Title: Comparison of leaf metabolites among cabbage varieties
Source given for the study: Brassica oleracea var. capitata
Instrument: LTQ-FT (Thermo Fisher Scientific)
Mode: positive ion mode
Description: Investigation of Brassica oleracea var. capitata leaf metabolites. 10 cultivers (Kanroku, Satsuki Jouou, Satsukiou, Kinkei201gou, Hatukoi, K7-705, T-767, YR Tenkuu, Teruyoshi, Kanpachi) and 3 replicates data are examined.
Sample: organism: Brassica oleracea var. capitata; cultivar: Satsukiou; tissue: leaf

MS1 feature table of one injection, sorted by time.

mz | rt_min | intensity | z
307.077 | 11.31 | 2.2e4 | -
818.913 | 11.31 | 1.5e4 | -
308.091 | 11.31 | 8.0e3 | -
334.149 | 11.31 | 7.9e3 | -
268.061 | 11.31 | 7.9e3 | -
1140.653 | 11.31 | 5.9e3 | -
307.585 | 11.34 | 1.9e4 | -
381.035 | 11.34 | 1.4e4 | -
223.436 | 11.34 | 5.6e3 | -
469.348 | 11.34 | 5.4e3 | -
613.170 | 11.34 | 4.0e3 | -
236.184 | 11.39 | 3.2e4 | -
540.612 | 11.39 | 3.2e4 | -
249.206 | 11.39 | 1.5e4 | -
224.185 | 11.39 | 1.0e4 | -
541.281 | 11.42 | 1.0e4 | -
182.081 | 11.42 | 9.1e3 | -
613.211 | 11.42 | 7.1e3 | -
1102.739 | 11.42 | 5.6e3 | -
223.439 | 11.42 | 5.6e3 | -
249.206 | 11.45 | 1.7e4 | -
1124.679 | 11.45 | 1.1e4 | -
379.038 | 11.48 | 3.4e4 | -
294.263 | 11.48 | 8.2e3 | -
611.214 | 11.51 | 5.9e3 | -
811.440 | 11.51 | 5.6e3 | -
236.184 | 11.55 | 3.1e4 | -
223.108 | 11.55 | 1.1e4 | -
324.207 | 11.55 | 9.9e3 | -
268.061 | 11.63 | 1.1e4 | -
198.185 | 11.63 | 9.8e3 | -
269.815 | 11.63 | 7.8e3 | -
279.158 | 11.63 | 4.2e3 | -
1146.752 | 11.66 | 1.6e4 | -
195.088 | 11.66 | 8.3e3 | -
391.284 | 11.66 | 8.3e3 | -
377.032 | 11.66 | 7.0e3 | -
265.085 | 11.69 | 6.3e3 | -
182.081 | 11.76 | 1.9e4 | -
755.061 | 11.76 | 8.6e3 | -
